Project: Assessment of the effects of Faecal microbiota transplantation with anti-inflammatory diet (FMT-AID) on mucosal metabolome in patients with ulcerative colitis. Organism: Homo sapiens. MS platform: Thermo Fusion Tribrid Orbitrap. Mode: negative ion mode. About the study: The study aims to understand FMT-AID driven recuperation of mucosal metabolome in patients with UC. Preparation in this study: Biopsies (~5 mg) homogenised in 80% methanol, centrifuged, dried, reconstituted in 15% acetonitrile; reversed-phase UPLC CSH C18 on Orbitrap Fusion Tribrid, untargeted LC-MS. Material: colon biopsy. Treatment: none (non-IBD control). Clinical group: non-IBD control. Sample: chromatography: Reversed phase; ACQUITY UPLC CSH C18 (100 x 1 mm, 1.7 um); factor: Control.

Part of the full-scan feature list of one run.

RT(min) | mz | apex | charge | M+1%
5.67 | 189.077 | 1.1e4 | - | -
5.67 | 188.093 | 1.0e4 | - | -
5.67 | 222.950 | 8.8e3 | - | -
5.67 | 251.031 | 7.9e3 | - | -
5.67 | 155.071 | 7.7e3 | - | -
5.67 | 116.942 | 7.1e3 | - | -
5.67 | 437.849 | 6.7e3 | - | -
5.67 | 199.001 | 6.2e3 | - | -
5.70 | 192.030 | 5.8e4 | - | -
5.70 | 188.035 | 4.6e4 | - | -
5.70 | 393.123 | 3.5e4 | - | -
5.70 | 428.288 | 2.2e4 | - | -
5.70 | 89.015 | 9.8e3 | - | -
5.70 | 229.156 | 9.3e3 | - | -
5.70 | 255.026 | 8.2e3 | - | -
5.73 | 283.057 | 1.8e4 | - | -
5.73 | 314.172 | 1.4e4 | - | -
5.73 | 474.257 | 1.3e4 | - | -
5.73 | 222.077 | 8.7e3 | - | -
5.73 | 359.853 | 7.9e3 | - | -
5.76 | 259.130 | 7.1e4 | - | -
5.76 | 322.141 | 2.6e4 | - | -
5.76 | 508.205 | 2.5e4 | - | -
5.76 | 190.056 | 2.0e4 | - | -
5.76 | 249.034 | 2.0e4 | - | -
5.76 | 284.162 | 1.8e4 | - | -
5.76 | 190.046 | 1.7e4 | - | -
5.76 | 224.057 | 1.1e4 | - | -
5.78 | 322.003 | 8.9e4 | - | -
5.78 | 220.062 | 7.6e4 | 1 | 11
5.78 | 226.028 | 4.9e4 | - | -
5.78 | 307.987 | 2.8e4 | - | -
5.78 | 147.032 | 2.4e4 | - | -
5.78 | 582.192 | 2.0e4 | - | -
5.78 | 228.025 | 1.9e4 | - | -
5.78 | 128.017 | 1.8e4 | - | -
5.78 | 444.247 | 1.8e4 | - | -
5.78 | 146.025 | 1.7e4 | - | -
5.78 | 304.044 | 1.5e4 | - | -
5.78 | 444.210 | 1.4e4 | - | -
5.78 | 191.048 | 1.1e4 | - | -
5.78 | 288.018 | 9.1e3 | - | -
5.78 | 381.112 | 7.8e3 | - | -
5.78 | 234.058 | 6.5e3 | - | -
5.78 | 241.892 | 6.4e3 | - | -
5.81 | 258.039 | 1.0e5 | - | -
5.81 | 206.046 | 8.0e4 | - | -
5.81 | 326.026 | 4.4e4 | - | -
5.81 | 234.041 | 3.5e4 | - | -
5.81 | 190.046 | 2.4e4 | - | -
5.81 | 228.028 | 2.2e4 | - | -
5.81 | 417.036 | 1.8e4 | - | -
5.81 | 320.009 | 1.8e4 | - | -
5.81 | 267.026 | 1.5e4 | - | -
5.81 | 236.057 | 1.5e4 | - | -
5.81 | 159.032 | 1.4e4 | - | -
5.81 | 335.982 | 1.3e4 | - | -
5.81 | 434.026 | 1.2e4 | - | -
5.81 | 426.561 | 1.2e4 | - | -
5.81 | 190.022 | 9.3e3 | - | -
5.81 | 116.932 | 8.6e3 | - | -
5.84 | 350.136 | 4.3e4 | - | -
5.84 | 584.378 | 2.3e4 | - | -
5.84 | 566.052 | 2.0e4 | - | -
5.84 | 380.147 | 2.0e4 | - | -
5.84 | 190.058 | 1.4e4 | - | -
5.84 | 588.300 | 1.1e4 | - | -
5.84 | 211.061 | 1.0e4 | - | -
5.87 | 624.264 | 1.9e4 | - | -
5.87 | 334.087 | 1.5e4 | - | -
5.87 | 383.230 | 1.3e4 | - | -
5.87 | 174.056 | 1.2e4 | - | -
5.87 | 373.209 | 1.2e4 | - | -
5.87 | 279.099 | 1.1e4 | - | -
5.87 | 155.035 | 1.1e4 | - | -
5.87 | 497.569 | 9.2e3 | - | -
5.87 | 143.935 | 7.2e3 | - | -
5.90 | 403.220 | 6.3e4 | 1 | 13
5.90 | 484.203 | 3.4e4 | - | -
5.90 | 706.286 | 2.7e4 | - | -
5.90 | 489.571 | 1.2e4 | - | -
5.90 | 142.929 | 1.1e4 | - | -
5.90 | 514.183 | 1.0e4 | - | -
5.90 | 452.192 | 9.3e3 | - | -
5.90 | 446.072 | 7.4e3 | - | -
5.90 | 325.901 | 5.5e3 | - | -
5.93 | 410.157 | 8.6e4 | 1 | 19
5.93 | 681.285 | 6.8e4 | 1 | 28
5.93 | 342.167 | 1.5e4 | - | -
5.93 | 656.363 | 1.2e4 | - | -
5.93 | 203.087 | 7.2e3 | - | -
5.93 | 336.891 | 6.3e3 | - | -
5.96 | 515.284 | 2.9e4 | - | -
5.96 | 182.046 | 1.4e4 | - | -
5.96 | 213.067 | 8.8e3 | - | -
5.96 | 138.028 | 6.8e3 | - | -
5.96 | 146.046 | 6.5e3 | - | -
5.96 | 284.991 | 5.6e3 | - | -
5.99 | 281.112 | 3.8e4 | - | -
5.99 | 138.056 | 3.1e4 | - | -
5.99 | 402.179 | 2.2e4 | - | -
5.99 | 218.982 | 2.0e4 | - | -
5.99 | 316.532 | 1.3e4 | - | -
5.99 | 134.865 | 1.1e4 | - | -
5.99 | 222.950 | 9.8e3 | - | -
5.99 | 151.023 | 7.3e3 | - | -
5.99 | 673.080 | 7.1e3 | - | -
5.99 | 187.942 | 6.8e3 | - | -
6.02 | 246.887 | 2.3e4 | - | -
6.02 | 472.241 | 1.7e4 | - | -
6.02 | 371.194 | 1.2e4 | - | -
6.02 | 336.120 | 1.1e4 | - | -
6.02 | 199.001 | 6.7e3 | - | -
6.02 | 341.183 | 5.5e3 | - | -
6.05 | 215.083 | 2.6e4 | - | -
6.05 | 174.960 | 8.1e3 | - | -
6.05 | 368.890 | 7.7e3 | - | -
6.05 | 143.934 | 6.6e3 | - | -
6.08 | 606.075 | 7.0e4 | - | -
6.08 | 90.994 | 4.7e4 | - | -
6.08 | 357.053 | 4.2e4 | - | -
6.08 | 91.013 | 4.0e4 | - | -
6.08 | 356.183 | 1.3e4 | - | -
6.08 | 319.076 | 9.8e3 | - | -
6.08 | 189.077 | 9.3e3 | - | -
6.08 | 172.958 | 8.6e3 | - | -
6.08 | 90.997 | 8.0e3 | - | -
6.08 | 180.067 | 7.6e3 | - | -
6.08 | 196.885 | 6.4e3 | - | -
6.08 | 90.908 | 6.1e3 | - | -
6.11 | 529.263 | 2.6e4 | - | -
6.11 | 128.959 | 2.0e4 | - | -
6.11 | 112.972 | 9.3e3 | - | -
6.11 | 116.914 | 7.7e3 | - | -
6.11 | 385.210 | 6.0e3 | - | -
6.11 | 201.113 | 5.7e3 | - | -
6.11 | 169.014 | 5.4e3 | - | -
6.14 | 146.923 | 3.4e4 | - | -
6.14 | 701.384 | 1.7e4 | - | -
6.14 | 288.053 | 1.2e4 | - | -
6.14 | 221.010 | 7.7e3 | - | -
6.14 | 240.903 | 7.6e3 | - | -
6.14 | 139.004 | 7.4e3 | - | -
6.14 | 115.021 | 7.3e3 | - | -
6.17 | 90.994 | 4.6e4 | - | -
6.17 | 295.140 | 2.3e4 | - | -
6.17 | 89.015 | 1.4e4 | - | -
6.17 | 220.084 | 1.3e4 | - | -
6.17 | 176.952 | 1.2e4 | - | -
6.17 | 139.040 | 9.3e3 | - | -
6.17 | 150.981 | 7.5e3 | - | -
6.17 | 330.921 | 6.8e3 | - | -
6.17 | 132.012 | 6.7e3 | - | -
6.17 | 137.036 | 6.5e3 | - | -
6.17 | 172.061 | 6.1e3 | - | -
6.17 | 167.035 | 6.0e3 | - | -
6.20 | 91.013 | 3.0e4 | - | -
6.20 | 222.950 | 9.2e3 | - | -
6.20 | 130.929 | 9.1e3 | - | -
6.20 | 205.933 | 7.1e3 | - | -
6.20 | 376.067 | 5.7e3 | - | -
6.20 | 96.949 | 5.6e3 | - | -
6.23 | 411.127 | 3.5e4 | - | -
6.23 | 300.157 | 1.8e4 | - | -
6.23 | 428.215 | 1.7e4 | - | -
6.23 | 178.051 | 1.6e4 | - | -
6.23 | 787.458 | 1.4e4 | - | -
6.23 | 314.172 | 9.9e3 | - | -
6.23 | 121.944 | 9.2e3 | - | -
6.23 | 384.875 | 9.1e3 | - | -
6.23 | 403.879 | 7.9e3 | - | -
6.23 | 364.152 | 6.0e3 | - | -
6.26 | 413.204 | 3.0e4 | - | -
6.26 | 500.309 | 2.8e4 | - | -
6.26 | 371.901 | 2.2e4 | - | -
6.26 | 322.905 | 9.8e3 | - | -
6.26 | 201.077 | 9.2e3 | - | -
6.26 | 369.214 | 8.8e3 | - | -
6.26 | 143.935 | 8.1e3 | - | -
6.26 | 116.931 | 8.1e3 | - | -
6.26 | 73.029 | 7.7e3 | - | -
6.26 | 168.991 | 6.2e3 | - | -
6.29 | 413.241 | 1.3e4 | - | -
6.29 | 272.967 | 1.3e4 | - | -
6.29 | 169.992 | 1.1e4 | - | -
6.29 | 163.025 | 8.0e3 | - | -
6.29 | 218.964 | 6.9e3 | - | -
6.32 | 293.115 | 9.7e4 | 1 | 17
6.32 | 178.978 | 4.7e4 | - | -
6.32 | 203.093 | 1.7e4 | - | -
6.32 | 284.162 | 1.5e4 | - | -
6.32 | 440.133 | 1.4e4 | - | -
6.32 | 315.096 | 1.3e4 | - | -
6.32 | 320.075 | 1.0e4 | - | -
6.32 | 576.864 | 8.9e3 | - | -
6.32 | 627.123 | 8.3e3 | - | -
6.32 | 443.866 | 7.2e3 | - | -
6.32 | 305.018 | 6.5e3 | - | -
6.32 | 146.046 | 5.8e3 | - | -
6.35 | 497.273 | 1.4e4 | - | -
6.35 | 607.078 | 1.4e4 | - | -
6.35 | 291.884 | 1.2e4 | - | -
6.35 | 220.025 | 9.4e3 | - | -
6.35 | 163.941 | 7.4e3 | - | -
6.38 | 91.005 | 5.9e4 | - | -
6.38 | 304.914 | 5.6e4 | - | -
6.38 | 263.104 | 3.6e4 | - | -
6.38 | 174.951 | 1.7e4 | - | -
6.38 | 732.289 | 1.7e4 | - | -
6.38 | 316.887 | 1.7e4 | - | -
6.38 | 544.274 | 1.6e4 | - | -
6.38 | 616.295 | 9.3e3 | - | -
6.38 | 784.151 | 9.1e3 | - | -
6.38 | 201.113 | 6.4e3 | - | -
6.38 | 330.899 | 6.4e3 | - | -
6.41 | 559.274 | 1.1e4 | - | -
6.41 | 222.950 | 1.0e4 | - | -
6.41 | 268.869 | 8.8e3 | - | -
6.41 | 175.061 | 7.3e3 | - | -
6.41 | 154.996 | 6.0e3 | - | -
6.44 | 232.915 | 1.6e4 | - | -
6.44 | 211.918 | 1.2e4 | - | -
6.44 | 458.078 | 1.1e4 | - | -
6.44 | 587.030 | 1.1e4 | - | -
6.44 | 369.861 | 9.1e3 | - | -
6.44 | 85.029 | 8.0e3 | - | -
6.44 | 145.942 | 7.9e3 | - | -
6.44 | 195.989 | 7.2e3 | - | -
6.44 | 246.937 | 6.7e3 | - | -
6.44 | 288.937 | 5.4e3 | - | -
6.47 | 129.976 | 8.3e4 | - | -
6.47 | 102.957 | 5.6e4 | - | -
6.47 | 601.296 | 1.5e4 | - | -
6.47 | 324.529 | 1.5e4 | - | -
6.47 | 215.922 | 1.4e4 | - | -
6.47 | 508.877 | 1.4e4 | - | -
6.47 | 342.060 | 1.4e4 | - | -
6.47 | 318.146 | 1.3e4 | - | -
6.47 | 376.086 | 1.1e4 | - | -
6.47 | 437.849 | 9.9e3 | - | -
6.47 | 336.891 | 7.5e3 | - | -
6.50 | 588.243 | 2.5e4 | - | -
6.50 | 174.002 | 2.3e4 | - | -
6.50 | 119.947 | 2.1e4 | - | -
6.50 | 132.868 | 1.8e4 | - | -
6.50 | 166.924 | 1.5e4 | - | -
6.50 | 450.080 | 1.2e4 | - | -
6.50 | 239.056 | 1.2e4 | - | -
6.50 | 174.960 | 7.9e3 | - | -
6.50 | 521.237 | 7.4e3 | - | -
6.52 | 872.486 | 6.5e4 | 1 | 41
6.52 | 164.927 | 4.8e4 | - | -
6.52 | 146.961 | 4.4e4 | - | -
6.52 | 306.938 | 1.4e4 | - | -
6.52 | 116.931 | 9.1e3 | - | -
6.52 | 325.901 | 7.3e3 | - | -
6.52 | 134.866 | 7.1e3 | - | -
6.55 | 191.946 | 2.6e4 | - | -
6.55 | 104.954 | 2.0e4 | - | -
6.55 | 259.934 | 1.2e4 | - | -
6.55 | 286.177 | 1.2e4 | - | -
6.55 | 421.884 | 8.6e3 | - | -
6.58 | 421.013 | 3.6e4 | - | -
6.58 | 616.332 | 2.9e4 | - | -
6.58 | 438.003 | 2.6e4 | - | -
6.58 | 898.502 | 1.8e4 | - | -
6.58 | 325.862 | 1.8e4 | - | -
6.58 | 385.874 | 1.3e4 | - | -
6.58 | 343.199 | 1.1e4 | - | -
6.58 | 171.947 | 9.3e3 | - | -
6.58 | 316.188 | 8.8e3 | - | -
6.58 | 588.076 | 8.6e3 | - | -
6.58 | 150.982 | 8.2e3 | - | -
6.58 | 205.035 | 7.5e3 | - | -
6.58 | 84.990 | 7.0e3 | - | -
6.58 | 265.851 | 5.9e3 | - | -
6.58 | 127.004 | 5.8e3 | - | -
6.58 | 118.051 | 5.3e3 | - | -
6.61 | 758.869 | 8.5e4 | 2 | 77
6.61 | 91.013 | 4.5e4 | - | -
6.61 | 375.130 | 4.0e4 | 1 | 18
6.61 | 312.157 | 3.5e4 | - | -
6.61 | 428.252 | 1.5e4 | - | -
6.61 | 89.034 | 1.2e4 | - | -
6.61 | 90.773 | 9.6e3 | - | -
6.61 | 116.943 | 8.6e3 | - | -
6.61 | 231.871 | 6.5e3 | - | -
6.61 | 174.982 | 6.2e3 | - | -
6.64 | 339.166 | 2.4e4 | - | -
6.64 | 528.232 | 1.4e4 | - | -
6.64 | 431.234 | 1.2e4 | - | -
6.64 | 300.193 | 1.2e4 | - | -
6.64 | 280.083 | 1.2e4 | - | -
6.64 | 141.056 | 1.1e4 | - | -
6.64 | 769.860 | 1.0e4 | - | -
6.64 | 90.996 | 1.0e4 | - | -
6.64 | 627.300 | 9.2e3 | - | -
6.67 | 402.134 | 8.8e4 | 1 | 15
6.67 | 661.783 | 3.1e4 | 2 | 82
6.67 | 325.537 | 1.9e4 | - | -
6.67 | 389.041 | 1.8e4 | - | -
6.67 | 662.158 | 1.6e4 | - | -
6.67 | 228.960 | 1.5e4 | - | -
6.67 | 406.031 | 1.2e4 | - | -
6.67 | 156.030 | 9.0e3 | - | -
6.67 | 289.934 | 8.6e3 | - | -
6.67 | 299.919 | 8.5e3 | - | -
6.67 | 444.247 | 8.0e3 | - | -
6.67 | 320.886 | 5.8e3 | - | -
6.70 | 91.013 | 3.4e4 | - | -
6.70 | 818.891 | 2.8e4 | 2 | 76
6.70 | 199.059 | 1.7e4 | - | -
6.70 | 219.952 | 1.5e4 | - | -
6.70 | 271.929 | 9.7e3 | - | -
6.70 | 132.075 | 8.9e3 | - | -
6.70 | 628.057 | 6.8e3 | - | -
6.70 | 132.012 | 6.6e3 | - | -
6.70 | 202.961 | 6.0e3 | - | -
6.73 | 256.080 | 2.1e4 | - | -
6.73 | 166.051 | 1.2e4 | - | -
6.73 | 368.890 | 8.2e3 | - | -
6.73 | 114.056 | 6.8e3 | - | -
6.73 | 196.061 | 6.6e3 | - | -
6.76 | 456.247 | 7.4e4 | 1 | 22
6.76 | 90.994 | 3.8e4 | - | -
6.76 | 91.013 | 3.2e4 | - | -
6.76 | 149.024 | 3.1e4 | - | -
6.76 | 261.125 | 1.6e4 | - | -
6.76 | 181.048 | 1.5e4 | - | -
6.76 | 502.118 | 1.1e4 | - | -
6.76 | 369.215 | 1.0e4 | - | -
6.76 | 342.167 | 8.4e3 | - | -
6.76 | 200.986 | 7.6e3 | - | -
6.79 | 683.447 | 2.0e4 | - | -
6.79 | 664.379 | 1.5e4 | - | -
6.79 | 438.567 | 1.3e4 | - | -
6.79 | 428.288 | 1.3e4 | - | -
6.79 | 437.204 | 1.2e4 | - | -
6.79 | 362.176 | 1.1e4 | - | -
6.79 | 652.082 | 9.5e3 | - | -
6.79 | 162.934 | 7.5e3 | - | -
6.79 | 172.061 | 6.7e3 | - | -
6.79 | 410.047 | 6.4e3 | - | -
6.79 | 96.962 | 6.4e3 | - | -
6.79 | 201.077 | 5.9e3 | - | -
6.79 | 174.930 | 5.4e3 | - | -
6.82 | 256.955 | 2.9e4 | - | -
6.82 | 303.045 | 2.0e4 | - | -
6.82 | 531.279 | 1.3e4 | - | -
6.82 | 114.990 | 1.3e4 | - | -
6.82 | 326.209 | 1.2e4 | - | -
6.82 | 221.010 | 7.8e3 | - | -
6.85 | 413.204 | 3.5e4 | 1 | 19
6.85 | 327.118 | 2.2e4 | - | -
6.85 | 180.030 | 1.6e4 | - | -
6.85 | 246.968 | 1.5e4 | - | -
6.85 | 112.023 | 1.0e4 | - | -
6.85 | 213.077 | 8.9e3 | - | -
6.85 | 446.072 | 8.1e3 | - | -
6.85 | 174.960 | 8.1e3 | - | -
6.85 | 401.204 | 7.9e3 | - | -
6.85 | 275.018 | 7.5e3 | - | -
6.85 | 246.937 | 6.3e3 | - | -
6.85 | 416.150 | 6.0e3 | - | -
6.88 | 232.932 | 6.7e3 | - | -
6.88 | 610.059 | 5.2e3 | - | -
6.91 | 543.279 | 3.7e4 | - | -
6.91 | 385.246 | 3.6e4 | - | -
6.91 | 91.002 | 2.8e4 | - | -
6.91 | 678.297 | 2.4e4 | 1 | 45
6.91 | 215.093 | 1.4e4 | - | -
6.91 | 243.172 | 1.2e4 | - | -
6.91 | 229.119 | 1.0e4 | - | -
6.91 | 112.004 | 7.4e3 | - | -
6.91 | 115.003 | 5.8e3 | - | -
6.94 | 300.193 | 1.0e4 | - | -
6.94 | 359.871 | 8.6e3 | - | -
6.94 | 351.905 | 5.7e3 | - | -
6.97 | 344.183 | 2.2e4 | - | -
6.97 | 154.014 | 1.7e4 | - | -
6.97 | 406.136 | 1.5e4 | - | -
6.97 | 193.952 | 1.1e4 | - | -
6.97 | 330.167 | 1.0e4 | - | -
6.97 | 208.054 | 8.6e3 | - | -
6.97 | 225.017 | 8.4e3 | - | -
6.97 | 208.935 | 5.9e3 | - | -
6.97 | 146.046 | 5.8e3 | - | -
7.00 | 652.295 | 3.8e4 | - | -
7.00 | 316.188 | 3.4e4 | - | -
7.00 | 89.026 | 1.9e4 | - | -
7.00 | 273.092 | 1.1e4 | - | -
7.00 | 181.992 | 9.2e3 | - | -
7.00 | 229.012 | 6.6e3 | - | -
7.00 | 115.021 | 6.3e3 | - | -
7.03 | 394.162 | 1.0e5 | 1 | 17
7.03 | 91.013 | 4.4e4 | - | -
7.03 | 112.999 | 2.4e4 | - | -
7.03 | 356.147 | 1.1e4 | - | -
7.03 | 150.982 | 6.8e3 | - | -
7.03 | 184.993 | 5.8e3 | - | -
